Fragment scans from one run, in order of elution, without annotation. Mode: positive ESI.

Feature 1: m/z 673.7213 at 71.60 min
m/z;Intensität
151.1274;7
193.1579;6
379.4261;9
393.4142;9
407.4908;8
421.4838;10
463.5176;8
477.5513;10
505.5972;10
519.6978;11
533.5897;10
547.6569;10
561.6378;9
589.7297;12
603.7911;10
617.7897;8
655.8031;100
656.7009;11

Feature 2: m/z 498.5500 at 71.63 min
m/z;Intensität
184.0132;6
206.2085;6
207.7626;6
297.3335;7
300.3252;34
301.3293;100
302.3326;78
311.3454;10
339.3826;11
340.3823;14
396.2291;6
498.5508;81

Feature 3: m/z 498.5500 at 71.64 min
m/z;Intensität
300.3551;36
301.3436;100
302.3329;76
303.1117;2
311.2987;2
330.3589;2
339.4151;3

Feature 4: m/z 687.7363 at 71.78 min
m/z;Intensität
393.4804;10
407.4784;7
421.4277;10
432.3965;9
435.4872;11
491.6763;10
505.5647;12
519.6167;12
533.7149;11
547.6979;11
561.7745;10
575.7592;8
589.7983;10
603.6656;14
617.7625;10
631.7758;15
668.8652;8
669.8346;100

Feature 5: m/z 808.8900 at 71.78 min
m/z;Intensität
750.8247;2
752.8726;7
753.7725;22
755.9830;2
760.0209;4
772.9075;8
773.9197;11
790.3895;12
791.0073;100
792.0969;6

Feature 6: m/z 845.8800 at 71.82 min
m/z;Intensität
561.6731;8
576.8248;3
577.8464;7
589.6448;4
593.2614;4
608.7998;26
609.7388;100
660.6515;13
772.0240;4
785.9285;5
787.8721;5
788.8772;7
789.8506;52
809.9939;13
810.9928;5
811.9651;4
827.9528;83
829.0793;16

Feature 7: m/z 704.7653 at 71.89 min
m/z;Intensität
184.1650;5
284.3356;47
320.3971;16
338.4167;4
362.4449;11
365.4404;5
410.4980;4
536.7810;4
563.6837;5
606.8158;5
646.9584;3
648.8813;5
668.8665;6
669.8353;9
686.0090;19
686.9091;75
687.8831;100
689.9235;7

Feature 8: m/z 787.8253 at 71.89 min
m/z;Intensität
184.0294;10
509.5402;4
531.6921;3
537.7172;3
703.8491;3
711.9631;3
727.9452;5
728.9841;3
729.8927;9
730.8282;3
731.8456;7
742.0430;3
745.9719;7
751.9464;21
755.9429;4
769.1465;19
769.9438;100
770.9464;10

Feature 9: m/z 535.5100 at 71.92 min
m/z;Intensität
121.0811;18
123.1146;22
135.0593;15
149.1517;13
151.1416;14
163.2062;13
165.1181;12
177.2193;14
205.2164;18
269.3011;15
296.3523;40
307.3552;100
516.6315;12
517.6815;64
518.7676;14

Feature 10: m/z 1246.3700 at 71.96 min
m/z;Intensität
296.3316;3
352.3934;3
353.3968;3
591.6625;2
608.6693;49
609.6735;92
610.6771;44
636.7007;48
637.7048;100
638.7079;52

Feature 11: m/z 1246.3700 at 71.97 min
m/z;Intensität
608.7882;44
609.7827;86
610.7740;45
636.8469;49
637.8190;100
638.8026;51
639.6466;2

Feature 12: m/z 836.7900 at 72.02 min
m/z;Intensität
289.2074;9
509.7135;16
535.7001;37
536.6250;8
537.6871;42
549.5400;8
551.6645;8
563.6115;33
565.6409;15
752.9205;9
753.9847;7
773.4771;11
777.8074;21
780.1479;9
780.8865;43
818.2155;36
819.0735;100
820.0045;36

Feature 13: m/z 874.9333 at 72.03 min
m/z;Intensität
575.6388;25
577.7666;6
590.8643;5
603.6085;13
636.8348;5
637.8448;39
638.7960;73
689.8571;6
815.1262;6
817.2487;4
817.9987;5
818.9139;16
830.0543;5
839.0177;8
839.8789;6
846.9966;6
856.9978;100
857.9720;39

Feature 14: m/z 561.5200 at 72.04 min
m/z;Intensität
123.0801;9
125.1532;6
135.0688;7
137.0825;5
151.1695;7
165.1974;9
219.2379;6
237.2300;10
279.3228;6
281.2243;6
305.3238;9
307.3120;23
351.4356;5
365.3994;5
503.6018;6
542.7810;5
543.6614;100
544.3365;8

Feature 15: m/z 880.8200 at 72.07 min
m/z;Intensität
525.6626;2
551.6504;8
552.6449;23
553.6268;21
577.6930;25
578.6680;78
579.6550;96
580.6752;76
581.6741;74
605.6849;20
606.7026;82
607.6650;100
608.2878;4
634.8229;3
635.7745;5
862.0753;4
863.0765;11
863.9636;24

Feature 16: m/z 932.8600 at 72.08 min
m/z;Intensität
576.6612;3
577.6733;3
603.6896;19
604.6684;59
605.6460;53
606.5845;3
607.6235;3
630.7540;2
631.7020;32
632.7059;100
633.6738;94
651.7209;2
660.7338;4
661.8290;4
898.0377;3
914.0988;3
915.0515;16
915.9724;48

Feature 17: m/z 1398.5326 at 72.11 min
m/z;Intensität
506.5671;3
636.7013;12
637.7045;11
762.8425;82
763.8448;100

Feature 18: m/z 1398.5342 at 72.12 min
m/z;Intensität
506.5658;17
534.5973;9
636.7020;13
744.8323;8
762.8433;100

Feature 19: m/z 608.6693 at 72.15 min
m/z;Intensität
296.3484;20
353.3946;5
590.7621;100
591.7686;42

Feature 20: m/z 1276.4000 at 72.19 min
m/z;Intensität
353.3965;2
636.7015;17
637.7045;67
638.7075;100
639.7110;67
640.7135;15

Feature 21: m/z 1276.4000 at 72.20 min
m/z;Intensität
636.8751;18
637.8475;71
638.8446;100
639.8279;63
640.8247;17

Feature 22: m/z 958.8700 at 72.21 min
m/z;Intensität
603.6171;17
604.6340;29
605.6217;19
629.6710;10
630.6566;29
631.6783;33
632.7208;27
633.6794;24
657.7225;27
658.7047;82
659.7086;74
660.7057;11
686.8351;7
922.8584;7
923.9241;13
940.3998;12
941.1038;46
941.9911;100

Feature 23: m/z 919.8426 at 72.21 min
m/z;Intensität
591.6431;17
592.6299;25
604.6774;8
606.7567;7
619.6859;25
620.6271;31
631.8019;9
632.6951;18
662.7941;7
663.8297;9
807.9238;7
856.9786;12
863.9476;100
864.7538;6
885.0936;9
901.1482;28
902.0765;49
903.0332;39

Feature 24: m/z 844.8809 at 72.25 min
m/z;Intensität
184.1378;5
576.8065;4
588.6757;7
589.6761;4
590.8105;6
602.6927;5
608.7966;98
659.6848;20
701.9515;7
784.8770;5
788.1166;6
788.9415;48
799.0664;8
809.0974;4
809.9664;20
813.0613;7
827.0109;100
828.0154;61

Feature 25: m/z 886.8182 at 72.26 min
m/z;Intensität
535.6641;6
563.7143;10
587.6951;3
600.7020;3
601.7258;4
602.7651;5
603.7262;8
615.7076;4
627.7199;3
628.6992;4
629.7472;8
829.9324;66
830.9578;100
841.1445;2
851.1490;5
868.1678;8
869.0402;35
869.9955;36

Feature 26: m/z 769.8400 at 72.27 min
m/z;Intensität
95.0855;3
97.1012;3
109.1011;3
111.1169;3
123.1166;4
132.1381;15
133.1415;5
636.7023;4
637.7046;35
638.7077;100

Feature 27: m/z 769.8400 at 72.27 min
m/z;Intensität
636.8280;5
637.8961;42
638.8285;100
639.7475;3
751.9056;5

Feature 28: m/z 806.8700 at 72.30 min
m/z;Intensität
201.1564;9
316.3646;2
522.6836;3
564.7697;2
708.9402;2
718.6113;2
731.9515;3
732.9440;4
746.7311;4
748.6984;3
750.8411;2
753.9072;7
771.9404;33
773.0626;2
776.8707;3
788.8396;41
789.9486;100
790.7693;3

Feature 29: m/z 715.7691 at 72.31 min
m/z;Intensität
193.2259;6
407.4522;6
463.6536;7
477.6810;9
491.6929;6
505.6908;8
533.7024;8
547.7596;10
561.7236;9
575.7883;6
589.7761;10
603.8617;7
617.8094;7
631.8616;9
645.8329;10
697.0587;10
697.8979;100
698.7988;8

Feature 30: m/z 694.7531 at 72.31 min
m/z;Intensität
95.0854;8
282.3152;27
300.3270;19
324.3650;11
327.2285;15
338.3770;67
339.3808;14
340.3888;10
352.3913;18
353.3923;9
354.3782;8
356.3880;100
357.3915;100
358.3951;31
368.3905;15
437.3106;11
520.5734;12
675.7593;9

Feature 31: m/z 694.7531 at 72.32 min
m/z;Intensität
311.7730;8
327.3260;34
339.4057;14
357.4245;100
520.6530;7
564.7503;10
597.8927;11
604.9362;13
606.8242;46
621.5857;7
631.9355;9
634.9883;7
638.8626;24
648.7769;10
649.9568;22
675.9598;30
676.8871;87
677.8389;90

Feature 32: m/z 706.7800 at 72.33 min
m/z;Intensität
184.0208;3
338.3799;14
340.3723;5
341.3892;4
351.3949;5
352.3983;11
356.3884;100
357.3207;7
384.3561;3
635.7904;2
660.9330;2
687.8616;5
688.8757;47
689.8456;37

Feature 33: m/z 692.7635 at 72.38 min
m/z;Intensität
338.3781;16
352.4228;12
354.4128;2
356.4064;100
357.3209;6
370.4394;2
384.4426;3
631.7571;5
632.7523;3
646.8795;5
673.8566;4
674.8659;44
675.8255;61

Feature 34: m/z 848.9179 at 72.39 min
m/z;Intensität
217.2154;12
259.3198;7
547.6976;8
548.7941;9
549.6712;33
575.5829;20
576.9338;10
577.6420;24
788.9874;8
792.6541;9
793.9044;26
796.0989;18
812.9937;16
814.0121;46
814.6626;9
830.1544;7
831.0400;96
832.0338;100

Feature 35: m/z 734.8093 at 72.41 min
m/z;Intensität
356.4418;11
716.1757;4
717.7448;100

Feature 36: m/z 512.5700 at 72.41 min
m/z;Intensität
105.9241;3
204.7840;4
262.0241;4
289.9057;3
306.0165;4
339.3839;4
356.3900;20
357.3918;97
358.3948;100
375.1363;4
408.4521;4

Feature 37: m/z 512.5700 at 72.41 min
m/z;Intensität
217.1908;4
309.1842;5
327.2855;8
345.2982;3
359.3448;100
360.1642;8
395.4627;5
396.4528;4
414.4450;5
424.4448;8
428.6501;10
438.7559;5
454.3658;12
455.7574;4
456.5422;8
476.5396;5
493.9351;7
495.5463;28

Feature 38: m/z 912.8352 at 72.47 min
m/z;Intensität
266.3045;5
561.6696;10
563.6660;13
589.7227;13
613.6677;8
615.8240;8
629.6842;79
655.6997;6
852.9252;9
854.0194;8
855.1478;13
856.0208;17
856.9510;20
871.2552;7
877.0909;8
894.1371;39
895.1208;100
895.9780;66

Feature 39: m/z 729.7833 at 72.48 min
m/z;Intensität
390.3033;9
477.6653;10
505.5598;9
519.7161;11
533.7549;10
547.7295;10
561.6449;9
575.7215;9
589.7986;10
603.7361;9
617.6840;12
631.8481;9
659.8254;9
671.8051;10
673.8351;11
710.9694;11
711.8651;100
712.6313;12

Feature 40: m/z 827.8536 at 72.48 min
m/z;Intensität
309.2163;4
323.2672;4
365.3972;5
393.4300;4
407.4332;4
421.3957;4
533.5980;4
575.4905;11
739.9402;4
757.8885;4
767.8757;6
769.9818;8
771.9570;5
781.9955;5
785.8406;4
791.9617;9
809.9365;100
811.0094;5

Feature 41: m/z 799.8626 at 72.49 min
m/z;Intensität
477.5515;3
505.6520;3
547.6191;7
631.7164;3
645.8822;5
673.8606;5
686.9293;8
687.9073;3
701.8265;3
711.8394;3
715.9282;4
739.8788;5
741.9159;5
743.9678;7
753.9279;3
764.0022;5
781.9419;100
782.8970;11

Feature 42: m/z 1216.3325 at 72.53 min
m/z;Intensität
296.3321;3
324.3647;2
352.3930;5
562.6247;2
580.6389;87
608.6697;100
636.7014;89

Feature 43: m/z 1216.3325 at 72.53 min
m/z;Intensität
580.7643;77
581.4316;2
608.8019;100
609.5797;3
636.8438;96
637.4963;5

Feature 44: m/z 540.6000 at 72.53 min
m/z;Intensität
106.9129;11
134.8191;6
237.9002;8
282.3167;11
283.3173;9
297.3329;8
300.3253;49
301.3291;100
302.3323;59
311.3492;9
318.0295;7
339.3857;10
356.3801;10
367.4077;9
385.4226;10
386.4251;13
452.7596;7
535.9703;6

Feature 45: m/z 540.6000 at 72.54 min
m/z;Intensität
301.3503;100
302.3308;54
302.9907;4
522.6662;2

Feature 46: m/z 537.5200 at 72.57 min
m/z;Intensität
99.1130;11
141.0599;13
169.1219;13
225.2865;18
239.1181;10
281.2692;88
282.3304;75
283.2565;23
297.2696;31
298.2375;8
299.3030;6
407.4447;25
409.4557;6
477.6851;5
504.1693;31
518.8930;7
520.0162;100
521.0620;5

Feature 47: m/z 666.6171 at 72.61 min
m/z;Intensität
369.3826;100
576.8101;15
609.8436;5
610.6944;10
631.7091;5
647.8815;16
648.8275;11
649.7313;10

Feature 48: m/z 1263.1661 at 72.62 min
m/z;Intensität
526.5273;17
561.7584;13
652.7145;45
653.6655;37
660.7046;27
678.8452;17
680.6892;42
681.8006;14
895.2351;15
1009.3079;16
1136.0436;19
1152.5288;40
1174.4904;20
1190.3386;18
1206.2899;16
1228.1575;22
1246.5688;100
1247.5137;14

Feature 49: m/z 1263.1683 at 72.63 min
m/z;Intensität
561.5366;20
650.6859;21
652.7277;100
678.7415;26
680.7744;44
699.6300;11
702.6960;28
714.7205;17
953.0107;10
994.1953;10
1151.2363;15
1157.4362;18
1189.4098;14
1203.3591;24
1205.4211;25
1233.0155;25
1235.5203;13
1245.4170;98

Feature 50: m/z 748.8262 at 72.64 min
m/z;Intensität
272.3356;3
284.3243;3
300.3130;13
342.3484;13
356.4040;35
362.4385;3
370.4315;9
380.3796;7
384.4164;3
564.7444;5
565.7952;4
566.7419;10
688.8372;3
692.8348;2
713.8679;3
729.9382;4
730.9490;53
731.8873;100

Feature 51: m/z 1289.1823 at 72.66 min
m/z;Intensität
411.3942;24
586.6591;30
587.7828;38
637.0756;36
637.8996;63
638.9374;57
650.7290;46
651.9154;68
652.8729;82
653.8903;36
680.6802;100
702.7003;75
728.9475;26
1176.2283;30
1229.3273;41
1257.1008;25
1271.2780;66
1272.4041;44

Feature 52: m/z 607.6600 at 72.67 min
m/z;Intensität
588.8707;20
590.8610;100

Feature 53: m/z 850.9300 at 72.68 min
m/z;Intensität
551.6925;7
563.7317;3
577.5994;8
794.8906;4
795.8059;46
797.9603;4
802.0386;2
815.1146;10
816.1022;13
833.0293;100
834.0249;9

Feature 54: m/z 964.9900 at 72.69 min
m/z;Intensität
95.0855;2
97.1012;3
109.1012;2
111.1170;2
113.0597;9
123.1169;2
131.0701;16
659.5976;2
681.5830;3
682.5842;2
795.6684;2
796.6817;7
851.7399;17
852.7437;100
907.8047;8
908.8051;50

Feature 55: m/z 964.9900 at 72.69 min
m/z;Intensität
625.6979;4
653.6775;3
681.7057;8
682.6862;5
851.9095;3
852.8766;12
908.0399;31
908.9751;100
909.8744;4
946.1093;2
947.1123;5
947.9869;4

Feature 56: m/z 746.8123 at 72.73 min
m/z;Intensität
184.0611;7
284.3398;14
326.3668;4
368.4523;3
494.7556;2
564.7509;100
565.6866;4
604.7841;3
605.7318;19
648.8810;5
686.8759;4
688.8762;3
690.9058;2
710.9886;5
711.9534;6
728.1010;4
728.9324;55
729.9025;59

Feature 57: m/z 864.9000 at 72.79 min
m/z;Intensität
509.8277;6
537.6621;13
563.6768;11
564.7233;10
565.7297;11
591.7275;13
594.8361;8
595.8317;7
782.0219;10
799.9635;13
804.9702;7
808.9255;9
809.9845;9
812.1442;13
829.1531;7
830.0482;11
846.9537;100
848.0128;33

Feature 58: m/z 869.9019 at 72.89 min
m/z;Intensität
323.3962;3
365.2720;4
435.4814;3
491.6666;4
603.7729;4
744.0321;4
771.9940;3
785.9557;4
796.0680;4
810.0558;5
812.0906;9
814.0043;7
824.0916;5
828.1853;4
834.0707;11
851.0221;4
852.0562;100
852.9771;8

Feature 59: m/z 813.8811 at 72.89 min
m/z;Intensität
184.0602;10
519.7216;6
560.7505;5
561.6914;10
603.7319;6
645.8155;8
673.8732;5
687.7931;11
701.8923;4
729.9030;14
744.0365;4
754.0063;6
755.9861;26
757.9026;11
772.0815;17
777.8969;6
795.9945;100
797.0654;9

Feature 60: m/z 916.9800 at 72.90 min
m/z;Intensität
564.6409;11
565.7527;7
604.7869;8
616.7748;5
617.8374;6
631.8318;7
632.7415;5
633.9540;5
660.8625;7
859.0333;5
860.0465;6
861.0262;12
872.1113;10
881.1599;8
882.0070;7
898.2139;8
899.1208;100
900.0490;86

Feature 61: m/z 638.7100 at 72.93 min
m/z;Intensität
619.8970;100
620.8782;23

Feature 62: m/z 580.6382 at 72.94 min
m/z;Intensität
216.2751;6
268.3307;10
300.3681;15
492.6568;5
562.7784;100
563.7857;64

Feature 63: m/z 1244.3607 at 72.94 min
m/z;Intensität
352.3939;4
580.6394;14
608.6697;100
636.7013;97
664.7319;17

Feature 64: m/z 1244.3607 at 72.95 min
m/z;Intensität
580.7229;12
608.7527;87
609.4733;3
636.8032;100
637.7873;2
664.8229;18

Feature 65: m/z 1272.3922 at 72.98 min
m/z;Intensität
352.3929;6
608.6695;79
618.6920;2
636.7012;100
664.7319;87

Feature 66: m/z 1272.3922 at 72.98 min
m/z;Intensität
608.7925;80
636.8224;100
637.5758;4
664.8811;97
665.7439;2

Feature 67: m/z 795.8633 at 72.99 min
m/z;Intensität
132.1384;17
352.3937;14
646.7225;7
664.7330;100

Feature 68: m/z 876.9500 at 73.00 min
m/z;Intensität
203.1495;6
300.3372;6
519.7394;5
520.6286;9
575.7476;6
576.6555;15
577.6625;52
590.8843;5
603.6602;23
605.5138;11
813.9701;7
824.0343;12
841.0388;9
842.0308;100
843.0544;5
858.1466;13
859.0680;72
860.0348;72

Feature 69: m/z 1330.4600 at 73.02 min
m/z;Intensität
352.3934;4
353.3968;3
647.7263;2
664.7325;52
665.7364;100
666.7404;49

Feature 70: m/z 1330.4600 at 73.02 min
m/z;Intensität
664.9133;54
665.8805;100
666.8186;46
667.6004;4

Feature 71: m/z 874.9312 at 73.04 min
m/z;Intensität
519.7042;6
550.7006;4
575.7369;17
637.9076;5
638.8690;9
689.6820;3
801.1163;5
815.0706;2
818.8568;3
822.0721;12
839.1893;5
840.0916;100
841.0798;2
856.0135;6
857.1234;40
858.0940;30

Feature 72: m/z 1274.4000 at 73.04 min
m/z;Intensität
352.3936;5
353.3969;3
608.6700;48
609.6739;90
610.6774;38
636.7016;18
637.7054;39
638.7082;19
664.7325;44
665.7361;100
666.7400;51

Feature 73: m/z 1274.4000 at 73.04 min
m/z;Intensität
608.8326;44
609.8248;82
610.8206;36
636.8636;16
637.8481;33
638.8533;16
664.9022;45
665.8832;100
666.8843;59

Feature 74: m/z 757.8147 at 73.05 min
m/z;Intensität
365.4269;5
491.6623;7
519.6706;9
533.6563;6
547.7345;7
561.7572;7
575.8351;7
589.6819;10
603.7670;12
617.8336;7
631.7818;9
645.7744;9
659.7925;5
673.8796;8
687.9384;8
701.8920;6
739.8778;100
740.7981;7

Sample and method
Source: Homo sapiens
MS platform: LTQ Orbitrap Velos
Material: primary human airway epithelial cells
Treatment: mock infection
Time: 0 h
Method: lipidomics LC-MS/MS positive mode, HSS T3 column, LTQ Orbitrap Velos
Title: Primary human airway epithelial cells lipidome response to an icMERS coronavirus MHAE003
